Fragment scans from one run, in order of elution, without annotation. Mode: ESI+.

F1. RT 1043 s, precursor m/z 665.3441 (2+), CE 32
     Mass  Height %
-------------------
 184.0736        36
 301.9811        35
 388.1210        58
 496.2683        64
 552.3339        44
 608.3964        43
 636.3690        29
 884.6116        51
1249.7418       100
1250.7332        48

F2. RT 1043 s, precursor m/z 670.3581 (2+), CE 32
     Mass  Height %
-------------------
 138.0546        42
 186.0760        25
 264.2663        29
 487.2336        18
 636.3646       100
 636.8597        41
 647.3478        43
 884.6001        38
1249.7068        45
1250.6886        21

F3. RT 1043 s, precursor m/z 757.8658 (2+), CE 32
     Mass  Height %
-------------------
 125.0002         4
 184.0735       100
 439.9145         3
 594.9008         3
 596.8904         3
 598.8926         9
 599.8850         3
 612.9078         4
 757.8679         6
 916.8268         2

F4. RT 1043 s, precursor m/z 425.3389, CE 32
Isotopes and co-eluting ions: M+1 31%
     Mass  Height %
-------------------
 425.2285         3
 425.3385       100

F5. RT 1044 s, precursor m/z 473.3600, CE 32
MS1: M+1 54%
     Mass  Height %
-------------------
  80.9477         2
 262.2558         1
 441.3333        80
 455.3497        31
 473.3611       100

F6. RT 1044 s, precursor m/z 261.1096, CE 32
     Mass  Height %
-------------------
  67.9350        23
 202.8698        42
 217.0372        50
 218.8685        20
 219.8756        30
 220.8806       100
 247.0511        68

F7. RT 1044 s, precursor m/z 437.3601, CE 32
     Mass  Height %
-------------------
  80.9480         9
 184.0731        13
 302.7937         7
 437.3562       100

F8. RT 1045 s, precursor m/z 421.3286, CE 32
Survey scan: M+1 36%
     Mass  Height %
-------------------
  80.9481        16
  90.9765         6
 117.8640         4
 149.0239         6
 150.0265         4
 163.8575         3
 174.1811         4
 184.0737         6
 421.3295       100

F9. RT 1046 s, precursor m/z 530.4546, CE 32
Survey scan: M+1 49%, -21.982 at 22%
     Mass  Height %
-------------------
  58.9365         4
 184.0727         5
 264.2696         7
 353.8741         5
 493.5410         5
 530.4608       100

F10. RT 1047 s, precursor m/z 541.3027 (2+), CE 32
     Mass  Height %
-------------------
  85.0285        11
  97.0285        11
 264.2685       100
 265.2721        15
 279.0016        12
 381.0332        10
 382.0312        12
 450.7700        11
 451.2722        10
 520.5094        14

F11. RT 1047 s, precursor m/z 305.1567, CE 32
     Mass  Height %
-------------------
  67.9350        10
 201.8657        12
 202.8735        29
 203.8804        10
 218.8683        34
 219.8753        13
 220.8840        46
 234.8994         8
 290.9624        13
 305.1579       100

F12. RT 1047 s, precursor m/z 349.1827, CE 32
     Mass  Height %
-------------------
 139.0156         2
 200.8782         4
 216.8743         3
 218.8904         4
 251.9872         1
 272.9825         5
 302.7723         1
 302.9453         4
 320.9627         5
 349.1829       100

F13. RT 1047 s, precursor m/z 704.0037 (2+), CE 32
     Mass  Height %
-------------------
 104.1069        11
 125.0007         6
 184.0735       100
 457.7713         7
 458.2689         9
 474.4703         7
 492.4786         8
 493.2352        13
 494.2296         9
 703.9996        26

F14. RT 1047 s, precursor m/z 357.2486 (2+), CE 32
     Mass  Height %
-------------------
  86.0963        21
 184.0735       100
 202.8743        19
 218.8680        14
 278.9431        13
 290.9638        22
 293.1521        12
 296.9527        26
 308.9734        22
 348.2437        13

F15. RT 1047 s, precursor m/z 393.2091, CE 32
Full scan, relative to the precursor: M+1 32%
     Mass  Height %
-------------------
  90.0776         1
 149.0595         1
 204.1595         1
 266.9800         2
 393.2059       100

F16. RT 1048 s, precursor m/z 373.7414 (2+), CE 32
     Mass  Height %
-------------------
  86.0965        13
 184.0736       100
 259.0023        14
 284.2655        15
 293.1520        18
 294.1546        13
 356.7213         8
 357.2346        26
 357.7294        34
 358.2310        11

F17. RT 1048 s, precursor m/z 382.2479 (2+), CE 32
     Mass  Height %
-------------------
  86.0963        13
 184.0735       100
 259.0023         8
 293.1522        19
 294.1587         9
 356.7265        20
 357.2289        28
 357.7302        50
 366.7343        14
 373.7404         9

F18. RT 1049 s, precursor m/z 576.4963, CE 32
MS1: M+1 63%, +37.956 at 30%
     Mass  Height %
-------------------
  64.0520         5
 171.8941         3
 346.3470         4
 576.5027       100

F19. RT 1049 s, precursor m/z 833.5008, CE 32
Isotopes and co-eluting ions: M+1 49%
     Mass  Height %
-------------------
  80.9480        40
  86.0964        71
 146.9817       100
 184.0739       100
 302.7578        43
 302.8255        51
 638.4521        57
 649.5163        44
 697.5320        57
 756.9694        37

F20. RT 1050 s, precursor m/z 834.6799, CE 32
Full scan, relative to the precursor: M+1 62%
     Mass  Height %
-------------------
 146.9823         1
 184.0739         2
 203.0524         1
 207.9986         1
 463.2347         1
 654.6158         1
 747.4956         1
 834.6810       100

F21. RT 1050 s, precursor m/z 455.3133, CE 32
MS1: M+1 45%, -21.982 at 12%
     Mass  Height %
-------------------
  80.9487         1
 171.0051         1
 184.0727         2
 203.8813         1
 308.9297         1
 315.1570         2
 329.1736         2
 411.8626         1
 441.9230         1
 455.3144       100

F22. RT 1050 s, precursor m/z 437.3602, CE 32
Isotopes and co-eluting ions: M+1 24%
     Mass  Height %
-------------------
 184.0744         1
 405.3330         1
 437.3591       100

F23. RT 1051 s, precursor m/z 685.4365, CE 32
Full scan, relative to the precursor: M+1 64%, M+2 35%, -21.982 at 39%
     Mass  Height %
-------------------
 184.0733         1
 510.9835         1
 540.7634         1
 635.4633         1
 685.4349       100

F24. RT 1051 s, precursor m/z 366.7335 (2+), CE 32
     Mass  Height %
-------------------
  69.0702        22
  81.0703        24
  95.0855        30
 138.0539        44
 219.8695        34
 319.9218        28
 331.3364        23
 337.9315       100
 338.9312        55
 349.3489        42

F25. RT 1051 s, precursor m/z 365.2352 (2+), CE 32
     Mass  Height %
-------------------
  80.9478         7
  90.9764         5
 202.8732        24
 218.8679        39
 219.8688         5
 220.8835        15
 318.9192        20
 336.9312       100
 337.9309        13
 350.9483         5

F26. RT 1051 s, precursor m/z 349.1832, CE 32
     Mass  Height %
-------------------
  80.9475         1
 139.0161         2
 200.8790         3
 216.8757         2
 218.8883         3
 272.9819         7
 302.8070         1
 302.9471         3
 320.9599         6
 349.1828       100

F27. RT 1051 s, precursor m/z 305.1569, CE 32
     Mass  Height %
-------------------
  67.9350        11
 201.8653        12
 202.8732        27
 203.8794        10
 218.8681        35
 219.8748        12
 220.8837        45
 234.8993         8
 290.9626        13
 305.1577       100

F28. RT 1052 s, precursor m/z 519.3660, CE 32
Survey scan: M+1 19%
     Mass  Height %
-------------------
  71.0855        10
  90.9760        15
 184.0730        10
 266.9599        21
 284.7245        12
 491.3655        30
 519.3611       100

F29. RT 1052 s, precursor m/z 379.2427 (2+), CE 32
     Mass  Height %
-------------------
  86.0964        14
 125.0003         6
 184.0735       100
 251.1225         7
 259.0016         9
 262.2530         7
 318.1738         6
 369.7384        22
 370.2407        10
 370.7366        53

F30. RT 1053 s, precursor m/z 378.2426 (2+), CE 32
     Mass  Height %
-------------------
  86.0965        10
 184.0734        36
 250.6162         7
 256.0033        28
 262.2535        14
 349.4064         5
 349.9080         5
 368.7399        13
 369.2378       100
 369.7388        38

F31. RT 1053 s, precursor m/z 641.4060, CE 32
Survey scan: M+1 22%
     Mass  Height %
-------------------
  57.8919         3
  61.3130         3
  71.2625         3
  99.3456         3
 185.4091         3
 473.2096         4
 641.3966       100

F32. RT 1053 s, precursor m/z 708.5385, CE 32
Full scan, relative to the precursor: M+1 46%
     Mass  Height %
-------------------
  87.0861         3
  90.0416         2
 119.0614         2
 158.0379         2
 184.0744         5
 227.2012         3
 239.8155         2
 708.5369       100

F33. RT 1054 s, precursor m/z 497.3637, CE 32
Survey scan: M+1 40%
     Mass  Height %
-------------------
 289.9169        30
 302.8033        42
 401.9319        24
 433.8913        28
 451.9081        43
 454.8948       100
 455.9057        30
 468.9070        26
 469.9099        53

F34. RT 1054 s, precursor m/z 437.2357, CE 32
     Mass  Height %
-------------------
 184.0717         5
 203.8841         2
 208.8828         2
 437.2338       100

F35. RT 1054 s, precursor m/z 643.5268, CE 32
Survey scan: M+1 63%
     Mass  Height %
-------------------
  90.6862         4
 102.2211         3
 162.5599         4
 215.3129         3
 343.8164         3
 611.4434         4
 643.5326       100

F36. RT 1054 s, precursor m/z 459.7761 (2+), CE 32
     Mass  Height %
-------------------
  85.0285        15
  91.0390        15
  97.0287        16
 127.0389         9
 264.2683       100
 265.2713        15
 339.2062         9
 382.0302        10
 399.2216        10
 520.5115        12

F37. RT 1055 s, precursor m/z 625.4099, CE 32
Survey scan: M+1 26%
     Mass  Height %
-------------------
 112.1286        16
 122.9979        16
 211.0919       100
 335.2201        62
 385.2026        32

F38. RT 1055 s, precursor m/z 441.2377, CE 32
     Mass  Height %
-------------------
 171.0060        20
 176.9917        31
 315.1562       100

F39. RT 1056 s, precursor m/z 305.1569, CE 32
     Mass  Height %
-------------------
  67.9350        10
 201.8655        12
 202.8733        28
 203.8797         9
 218.8680        35
 219.8746        13
 220.8839        46
 234.8997         8
 290.9618        12
 305.1579       100

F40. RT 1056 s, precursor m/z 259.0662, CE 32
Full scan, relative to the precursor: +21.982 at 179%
     Mass  Height %
-------------------
 167.0190        11
 185.0296        26
 197.0292        13
 201.0257         6
 201.8665         7
 215.0402       100
 218.8687        16
 219.8766        16
 227.0491         8
 245.0507        97

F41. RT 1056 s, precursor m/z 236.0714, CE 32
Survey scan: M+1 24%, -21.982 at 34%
     Mass  Height %
-------------------
  83.9297        23
 106.9638        19
 107.9617       100
 108.9592        23
 125.9719        36
 127.9676        20
 130.9429        21
 174.0059        90
 176.0220        46
 207.9673        26

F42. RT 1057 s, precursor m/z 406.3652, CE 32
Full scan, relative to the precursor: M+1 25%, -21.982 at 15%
     Mass  Height %
-------------------
 132.9487         6
 184.0743        19
 226.0354         6
 259.0044         6
 342.1926         7
 360.2025         9
 406.3636       100

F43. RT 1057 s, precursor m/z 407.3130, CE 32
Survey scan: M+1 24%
     Mass  Height %
-------------------
  80.9477         1
  86.0962         1
 125.1547         1
 248.9177         1
 407.3127       100

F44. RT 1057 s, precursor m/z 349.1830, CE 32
     Mass  Height %
-------------------
  80.9478         1
 139.0153         3
 196.9771         1
 200.8794         4
 216.8743         3
 218.8896         4
 272.9815         7
 302.9458         4
 320.9581         5
 349.1828       100

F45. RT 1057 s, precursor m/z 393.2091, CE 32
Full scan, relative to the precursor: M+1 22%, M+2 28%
     Mass  Height %
-------------------
  80.9476         2
 132.9653         1
 149.0594         2
 155.0084         2
 266.9810         2
 393.2056       100

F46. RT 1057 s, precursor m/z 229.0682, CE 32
     Mass  Height %
-------------------
  80.9480        35
 136.9544        63
 182.9615        30
 184.9574        73
 185.0302        33
 186.9388        27
 214.9675       100
 215.0394        43
 218.8710        29
 229.0682        27

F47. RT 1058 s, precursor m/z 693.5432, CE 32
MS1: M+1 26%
     Mass  Height %
-------------------
  77.0547         4
  86.0962         2
 184.0736        14
 185.0775         4
 186.0789         4
 341.3032         8
 353.2447         8
 363.2763         1
 409.2707         1
 693.5433       100

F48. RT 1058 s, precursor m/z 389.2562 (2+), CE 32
     Mass  Height %
-------------------
  86.0966        14
 184.0735       100
 259.0017         9
 286.1441        19
 287.1508        12
 293.1510         9
 363.7365        18
 364.2383        29
 364.7371        40
 373.7438        10

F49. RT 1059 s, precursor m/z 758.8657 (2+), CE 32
     Mass  Height %
-------------------
 125.0002         5
 184.0736       100
 185.0767         2
 339.2906         7
 439.9170         3
 596.8927         3
 598.8900         7
 599.8870         3
 617.4445         2
 758.8694         3

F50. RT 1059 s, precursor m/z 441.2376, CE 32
     Mass  Height %
-------------------
 171.0066        24
 176.9926        40
 315.1572       100
 432.3113        10

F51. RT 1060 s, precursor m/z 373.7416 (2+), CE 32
     Mass  Height %
-------------------
  67.0538        13
  75.2242        14
  90.9762        42
 184.0740        46
 204.8732        17
 283.2640        23
 284.2650       100
 306.9417        37
 312.9362        17
 324.9524        32

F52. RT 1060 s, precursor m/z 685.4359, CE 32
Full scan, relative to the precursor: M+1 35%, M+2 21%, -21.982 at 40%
     Mass  Height %
-------------------
 569.3860         2
 685.4349       100

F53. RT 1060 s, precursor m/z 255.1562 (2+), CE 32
     Mass  Height %
-------------------
  76.9331        38
  80.9482        51
  87.0805       100
 196.9571        23
 212.8795        75
 216.8909        28
 223.0943        34
 223.1338        24
 230.8935        28
 241.0376        44

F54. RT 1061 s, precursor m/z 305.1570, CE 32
     Mass  Height %
-------------------
  67.9350        11
 201.8659        12
 202.8733        31
 203.8802         9
 218.8681        36
 219.8753        12
 220.8839        49
 234.8998         8
 290.9622        14
 305.1579       100

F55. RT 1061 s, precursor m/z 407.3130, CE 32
     Mass  Height %
-------------------
  80.9487         9
 216.0003         9
 302.7530        10
 407.3155       100

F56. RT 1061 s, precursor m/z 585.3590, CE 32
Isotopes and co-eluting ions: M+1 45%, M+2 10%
     Mass  Height %
-------------------
  54.9732        11
  99.0710        12
 585.3547       100

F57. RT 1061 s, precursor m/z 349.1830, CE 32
     Mass  Height %
-------------------
  57.0700         1
  80.9479         2
 139.0158         2
 200.8790         4
 216.8731         2
 218.8906         4
 272.9813         6
 302.9476         3
 320.9606         6
 349.1831       100

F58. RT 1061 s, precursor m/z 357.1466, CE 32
     Mass  Height %
-------------------
 100.1103        45
 202.8743        92
 218.8683        75
 220.8840        59
 278.9362        36
 283.2642        60
 290.9644        74
 296.9522       100
 308.9711        70
 314.9547        48

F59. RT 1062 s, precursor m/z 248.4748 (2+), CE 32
     Mass  Height %
-------------------
 147.9899        42
 159.0657        82
 188.0218        67
 189.0052        35
 220.4419        40
 227.4527       100
 227.9513        32
 233.1527        32
 234.0305        32
 236.4568        34

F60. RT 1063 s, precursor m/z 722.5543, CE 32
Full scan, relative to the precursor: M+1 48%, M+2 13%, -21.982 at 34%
     Mass  Height %
-------------------
 184.0738         1
 203.0528         1
 542.4900         1
 560.5024         1
 722.5549       100

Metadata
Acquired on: Thermo Q Exactive HF-X Orbitrap
Run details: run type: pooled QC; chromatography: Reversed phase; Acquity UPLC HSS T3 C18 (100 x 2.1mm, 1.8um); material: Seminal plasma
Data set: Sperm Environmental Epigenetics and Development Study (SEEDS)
